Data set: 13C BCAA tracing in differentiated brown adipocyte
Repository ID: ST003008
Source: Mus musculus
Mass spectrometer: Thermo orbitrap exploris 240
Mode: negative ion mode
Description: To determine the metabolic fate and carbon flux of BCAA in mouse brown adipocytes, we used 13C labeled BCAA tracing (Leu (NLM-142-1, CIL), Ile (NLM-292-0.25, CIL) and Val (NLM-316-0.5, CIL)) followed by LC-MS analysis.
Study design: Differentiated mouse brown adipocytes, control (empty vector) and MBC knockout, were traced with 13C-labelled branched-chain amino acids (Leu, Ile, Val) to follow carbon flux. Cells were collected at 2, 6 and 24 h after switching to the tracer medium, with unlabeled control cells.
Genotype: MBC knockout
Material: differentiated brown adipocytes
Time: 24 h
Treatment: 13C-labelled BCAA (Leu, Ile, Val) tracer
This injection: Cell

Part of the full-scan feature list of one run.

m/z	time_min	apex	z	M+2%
744.105	7.70	5.8e5	1	-
248.984	7.70	3.6e5	-	-
168.991	7.70	3.1e5	-	-
73.568	7.70	2.7e5	-	-
337.035	7.70	1.8e5	-	-
834.116	7.70	1.6e5	-	-
246.968	7.70	1.5e5	-	-
684.084	7.70	1.4e5	-	-
326.961	7.70	1.4e5	-	-
305.045	7.70	8.8e4	-	-
424.049	7.70	8.6e4	-	-
212.963	7.70	8.0e4	-	-
385.013	7.70	7.9e4	-	-
324.946	7.70	7.1e4	-	-
191.020	7.72	8.5e5	1	13
236.988	7.72	7.0e5	1	4
226.996	7.72	3.9e5	-	-
377.066	7.72	3.2e5	-	-
535.037	7.72	3.2e5	-	-
314.965	7.72	2.5e5	-	-
235.992	7.72	1.8e5	-	-
306.077	7.72	1.1e5	-	-
313.969	7.72	7.9e4	-	-
172.958	7.73	5.9e5	-	-
356.881	7.73	7.7e4	-	-
189.052	7.74	4.9e5	1	-
415.062	7.74	4.7e5	-	-
138.980	7.74	2.8e5	-	-
238.870	7.74	8.9e4	-	-
290.100	7.74	8.4e4	-	-
505.073	7.74	6.9e4	-	-
101.024	7.76	3.4e5	-	-
236.953	7.76	1.8e5	-	-
497.065	7.76	1.6e5	-	-
196.074	7.76	8.0e4	-	-
220.983	7.77	7.9e4	-	-
235.954	7.79	9.9e5	-	-
172.958	7.79	9.3e5	-	-
313.931	7.79	3.5e5	-	-
278.001	7.79	2.4e5	-	-
223.020	7.79	1.8e5	-	-
208.935	7.79	1.7e5	-	-
232.979	7.79	1.4e5	-	-
154.947	7.79	1.3e5	-	-
196.994	7.79	1.1e5	-	-
146.966	7.79	1.1e5	-	-
240.871	7.79	1.1e5	-	-
283.029	7.79	1.0e5	-	-
173.957	7.79	9.3e4	-	-
246.981	7.79	9.1e4	-	-
237.950	7.79	8.3e4	-	-
232.925	7.79	8.1e4	-	-
180.064	7.79	7.9e4	-	-
305.023	7.79	7.7e4	-	-
314.931	7.79	7.6e4	-	-
210.932	7.79	7.2e4	-	-
323.029	7.80	2.5e5	1	-
613.140	7.80	2.3e5	1	-
154.062	7.80	2.0e5	1	-
132.030	7.81	4.3e5	-	-
216.957	7.81	2.2e5	-	-
294.935	7.81	1.4e5	-	-
210.972	7.81	7.9e4	-	-
262.954	7.81	7.9e4	-	-
300.049	7.81	7.3e4	-	-
112.986	7.83	6.6e5	-	-
566.123	7.83	5.1e5	1	24
319.044	7.83	1.8e5	-	-
288.950	7.83	1.6e5	-	-
301.033	7.83	1.2e5	-	-
621.086	7.83	1.1e5	-	-
603.075	7.83	1.0e5	-	-
248.984	7.83	8.3e4	-	-
313.969	7.83	7.6e4	-	-
309.856	7.83	6.8e4	-	-
78.959	7.84	9.3e5	-	-
88.988	7.84	7.5e5	1	-
96.970	7.84	7.5e5	-	-
443.046	7.84	6.7e5	1	-
632.100	7.84	5.8e5	-	-
119.035	7.84	4.4e5	-	-
192.018	7.84	4.4e5	-	-
154.975	7.84	4.0e5	-	-
654.083	7.84	3.4e5	-	-
136.965	7.84	3.2e5	-	-
288.006	7.84	2.5e5	-	-
776.084	7.84	2.4e5	-	-
232.952	7.84	2.1e5	-	-
798.066	7.84	1.9e5	-	-
465.028	7.84	1.7e5	-	-
676.065	7.84	1.4e5	-	-
307.997	7.84	1.3e5	-	-
174.937	7.84	1.3e5	-	-
120.981	7.84	1.1e5	-	-
247.984	7.84	8.4e4	-	-
310.930	7.84	8.3e4	-	-
270.925	7.84	8.0e4	-	-
399.009	7.84	7.9e4	-	-
291.084	7.84	7.7e4	-	-
314.965	7.85	3.5e5	-	-
314.014	7.85	3.1e5	1	-
303.084	7.85	1.8e5	-	-
378.994	7.85	1.6e5	-	-
312.019	7.85	1.2e5	-	-
820.048	7.85	8.9e4	-	-
305.045	7.85	8.0e4	1	-
312.856	7.85	7.9e4	-	-
329.988	7.85	7.5e4	-	-
207.042	7.87	9.2e5	-	-
209.049	7.87	5.7e5	1	22
210.052	7.87	2.4e5	-	-
396.016	7.87	1.0e5	-	-
455.047	7.87	9.1e4	-	-
347.039	7.87	8.7e4	-	-
127.031	7.87	7.4e4	-	-
587.030	7.88	3.4e5	1	-
129.019	7.88	2.0e5	-	-
189.040	7.88	1.1e5	-	-
297.004	7.88	9.2e4	-	-
289.068	7.90	6.9e5	-	-
236.023	7.90	5.9e5	1	-
467.035	7.90	2.2e5	-	-
271.057	7.90	1.5e5	-	-
260.041	7.90	1.2e5	-	-
359.064	7.92	5.0e5	1	11
175.025	7.92	4.9e5	1	-
441.067	7.92	1.5e5	1	-
168.991	7.94	6.9e4	-	-
354.061	7.98	7.6e5	1	12
208.935	7.98	2.2e5	-	-
376.043	7.98	1.8e5	-	-
398.025	7.98	9.5e4	-	-
588.075	7.99	1.9e5	-	-
196.994	7.99	1.3e5	-	-
237.950	7.99	8.3e4	-	-
278.001	8.01	2.9e5	-	-
232.979	8.01	2.1e5	-	-
154.947	8.01	1.8e5	-	-
146.966	8.01	1.4e5	-	-
263.013	8.01	8.0e4	-	-
313.931	8.02	5.3e5	1	11
99.006	8.02	2.3e5	-	-
232.925	8.02	1.4e5	-	-
173.957	8.02	1.2e5	1	-
210.932	8.02	9.4e4	-	-
174.955	8.02	9.0e4	-	-
154.062	8.03	2.2e5	-	-
259.022	8.03	1.5e5	-	-
246.981	8.03	1.3e5	-	-
305.023	8.03	9.7e4	-	-
181.009	8.03	8.1e4	-	-
580.059	8.03	7.5e4	1	-
399.924	8.03	6.9e4	-	-
117.019	8.06	8.4e5	1	10
426.022	8.06	5.6e5	1	-
677.113	8.06	1.4e5	1	-
448.004	8.06	1.2e5	-	-
166.975	8.08	2.9e5	-	-
184.986	8.08	1.4e5	-	-
244.952	8.08	1.1e5	-	-
205.035	8.09	8.9e5	1	-
207.042	8.09	6.4e5	-	-
96.970	8.09	4.6e5	-	-
119.035	8.09	3.7e5	-	-
78.959	8.09	2.9e5	-	-
261.073	8.09	1.9e5	-	-
176.957	8.09	1.3e5	-	-
194.030	8.09	1.3e5	-	-
258.960	8.09	1.0e5	-	-
232.952	8.10	5.2e5	-	-
310.930	8.10	2.1e5	-	-
288.084	8.10	7.4e4	-	-
310.958	8.10	7.2e4	-	-
338.067	8.12	2.5e5	-	-
196.976	8.13	4.1e5	-	-
247.057	8.13	1.6e5	-	-
118.015	8.13	1.3e5	-	-
209.049	8.14	3.5e5	-	-
211.055	8.14	7.7e4	-	-
191.010	8.14	7.3e4	-	-
233.957	8.14	7.2e4	-	-
158.993	8.16	1.8e5	-	-
191.014	8.16	1.7e5	1	-
577.012	8.16	1.1e5	-	-
317.028	8.16	1.1e5	-	-
282.958	8.16	1.0e5	-	-
202.073	8.16	7.1e4	-	-
216.929	8.17	9.0e4	-	-
412.068	8.17	8.4e4	-	-
297.001	8.17	7.9e4	-	-
202.084	8.17	7.6e4	-	-
112.986	8.18	6.2e5	-	-
173.009	8.18	3.3e5	1	-
88.040	8.18	2.5e5	-	-
179.038	8.18	1.6e5	-	-
184.002	8.18	6.8e4	-	-
96.970	8.20	8.1e5	-	-
111.009	8.20	6.9e5	-	-
178.973	8.20	2.8e5	-	-
87.009	8.20	2.4e5	1	-
78.959	8.20	2.1e5	-	-
289.116	8.20	2.0e5	-	-
189.004	8.20	1.7e5	-	-
260.976	8.20	1.5e5	-	-
402.995	8.20	1.4e5	-	-
112.012	8.20	1.2e5	-	-
129.019	8.20	8.5e4	-	-
292.995	8.20	7.4e4	-	-
441.033	8.21	1.2e5	-	-
218.947	8.21	6.9e4	-	-
140.012	8.23	2.9e5	-	-
610.113	8.23	1.1e5	1	-
518.984	8.23	9.5e4	-	-
259.971	8.23	8.3e4	-	-
304.018	8.23	8.1e4	-	-
172.958	8.24	8.0e5	-	-
222.015	8.24	1.8e5	-	-
237.989	8.24	7.1e4	-	-
101.024	8.25	3.1e5	-	-
292.947	8.27	5.2e5	-	-
601.010	8.27	4.2e5	-	-
191.025	8.27	2.5e5	-	-
259.023	8.27	2.0e5	-	-
622.991	8.27	1.7e5	-	-
179.038	8.27	1.5e5	-	-
194.947	8.27	8.2e4	-	-
406.542	8.27	7.2e4	-	-
101.024	8.29	3.2e5	-	-
121.089	8.29	1.9e5	-	-
111.020	8.29	1.2e5	-	-
425.080	8.29	1.0e5	-	-
495.957	8.29	7.5e4	-	-
172.958	8.31	1.0e6	-	-
174.992	8.31	9.5e4	-	-
587.979	8.35	7.5e5	1	-
527.971	8.35	6.7e5	1	-
119.035	8.35	4.1e5	-	-
263.475	8.35	2.9e5	2	-
293.486	8.35	2.6e5	-	-
609.961	8.35	2.1e5	-	-
422.087	8.35	1.8e5	-	-
516.973	8.35	1.8e5	-	-
549.953	8.35	1.7e5	-	-
625.934	8.35	1.2e5	-	-
202.085	8.35	9.6e4	-	-
235.992	8.35	8.5e4	-	-
625.949	8.35	7.4e4	-	-
691.964	8.35	7.0e4	-	-
647.916	8.35	7.0e4	-	-
234.941	8.36	7.8e5	-	-
312.919	8.36	1.9e5	-	-
256.970	8.36	8.1e4	-	-
202.073	8.36	7.2e4	-	-
88.040	8.38	2.7e5	-	-
87.009	8.38	2.3e5	-	-
259.022	8.38	8.4e4	-	-
400.955	8.39	9.0e4	-	-
202.074	8.39	6.9e4	-	-
112.986	8.40	6.3e5	-	-
119.035	8.40	4.0e5	-	-
236.988	8.40	2.7e5	1	-
313.924	8.40	2.3e5	-	-
521.984	8.40	2.1e5	-	-
611.145	8.42	8.4e5	1	30
305.069	8.42	2.6e5	2	-
633.127	8.42	1.8e5	1	-
314.965	8.42	1.5e5	-	-
667.065	8.42	1.1e5	-	-
207.042	8.43	4.7e5	-	-
564.952	8.43	1.7e5	-	-
168.043	8.43	1.0e5	-	-
402.995	8.43	7.7e4	-	-
281.972	8.43	7.3e4	-	-
482.961	8.44	8.6e5	1	-
520.999	8.44	4.3e5	-	-
372.961	8.44	3.9e5	-	-
96.960	8.44	3.1e5	-	-
502.989	8.44	2.6e5	1	-
503.973	8.44	2.4e5	1	-
602.990	8.44	1.6e5	1	-
504.943	8.44	1.4e5	-	-
542.981	8.44	1.0e5	-	-
454.951	8.44	9.9e4	-	-
274.872	8.44	9.2e4	-	-
394.943	8.44	8.2e4	-	-
174.937	8.44	7.9e4	-	-
300.991	8.44	7.5e4	-	-
294.994	8.46	5.9e5	1	-
372.970	8.46	5.9e5	1	13
298.913	8.46	4.9e5	-	-
316.924	8.46	3.1e5	-	-
242.080	8.46	2.9e5	1	-
73.029	8.46	2.5e5	-	-
371.974	8.46	1.6e5	-	-
293.997	8.46	1.5e5	-	-
518.984	8.46	1.5e5	-	-
196.895	8.46	1.4e5	-	-
373.945	8.46	1.4e5	-	-
270.925	8.46	9.5e4	-	-
380.903	8.46	8.8e4	-	-
398.914	8.46	7.3e4	-	-
450.948	8.46	6.9e4	1	-
195.906	8.47	6.0e5	-	-
116.929	8.47	4.6e5	-	-
188.952	8.47	1.0e5	-	-
143.916	8.47	9.8e4	-	-
372.913	8.47	8.0e4	-	-
338.905	8.47	6.8e4	-	-
119.035	8.48	4.0e5	-	-
174.947	8.48	3.6e5	-	-
134.047	8.48	1.4e5	-	-
179.038	8.50	1.5e5	-	-
481.977	8.50	1.3e5	-	-
330.902	8.50	1.2e5	-	-
497.972	8.50	1.1e5	-	-
479.962	8.50	1.1e5	-	-
312.891	8.50	9.3e4	-	-
234.914	8.51	1.3e5	-	-
346.933	8.51	1.1e5	-	-
136.965	8.52	8.6e5	1	-
314.908	8.54	4.8e5	-	-
252.924	8.54	2.6e5	-	-
310.930	8.54	2.5e5	-	-
336.877	8.54	2.0e5	-	-
191.014	8.54	1.6e5	-	-
388.907	8.54	1.4e5	1	-
176.936	8.54	1.4e5	-	-
336.890	8.54	8.0e4	-	-
338.988	8.54	7.7e4	-	-
273.891	8.55	7.5e4	-	-
202.085	8.55	7.2e4	-	-
278.462	8.55	6.8e4	-	-
178.973	8.57	1.9e5	-	-
154.947	8.58	2.0e5	-	-
195.906	8.59	8.2e5	1	1
192.911	8.59	2.6e5	-	-
273.883	8.59	2.3e5	-	-
196.903	8.59	1.3e5	-	-
274.880	8.59	8.3e4	1	-
101.024	8.61	1.9e5	-	-
201.026	8.62	9.9e5	-	-
117.929	8.63	7.8e4	-	-
154.947	8.66	3.1e5	-	-
338.892	8.66	1.1e5	1	14
270.003	8.66	7.2e4	-	-
166.984	8.68	1.8e5	-	-
196.905	8.68	7.5e4	-	-
173.957	8.69	3.8e5	-	-
255.108	8.72	6.3e5	1	-
337.111	8.72	2.0e5	1	-
369.198	8.72	1.2e5	-	-
293.063	8.72	9.3e4	-	-
315.116	8.72	9.1e4	-	-
131.083	8.72	8.8e4	-	-
271.081	8.72	8.2e4	-	-
397.119	8.72	8.1e4	-	-
347.216	8.72	7.1e4	-	-
116.929	8.76	6.1e5	-	-
179.038	8.77	2.0e5	-	-
193.026	8.77	1.0e5	-	-
145.098	8.80	8.3e5	1	-
196.994	8.80	3.9e5	1	-
319.064	8.81	6.9e5	1	5
278.001	8.81	5.3e5	1	-
119.035	8.81	4.2e5	-	-
227.101	8.81	3.5e5	1	-
154.062	8.81	2.1e5	-	-
287.110	8.81	1.5e5	-	-
309.105	8.81	9.9e4	-	-
369.113	8.81	9.8e4	-	-
146.966	8.81	9.2e4	-	-
179.038	8.83	2.1e5	1	-
196.994	8.84	3.6e5	1	-
202.083	8.85	8.5e4	1	-
179.056	8.88	1.9e5	1	-
355.977	8.91	1.2e5	-	-
323.146	8.94	7.3e4	-	-
166.984	8.95	3.0e5	-	-
192.911	8.95	1.9e5	-	-
116.929	8.96	6.2e5	-	-
202.026	8.96	1.4e5	-	-
173.957	8.99	5.0e5	-	-
112.986	9.02	6.7e5	-	-
179.038	9.02	1.8e5	-	-
203.023	9.02	1.7e5	-	-
263.013	9.09	7.1e4	-	-
154.947	9.11	6.8e5	-	-
195.906	9.11	6.5e5	-	-
166.984	9.11	3.4e5	-	-
174.955	9.13	3.3e5	-	-
365.031	9.14	1.7e5	-	-
447.035	9.14	8.2e4	-	-
116.929	9.16	5.7e5	-	-
283.029	9.17	3.5e5	-	-
174.955	9.18	3.6e5	-	-
195.906	9.21	6.0e5	-	-
201.026	9.22	1.0e6	-	-
179.038	9.24	2.0e5	-	-
191.020	9.25	5.4e5	-	-
166.984	9.25	3.5e5	-	-
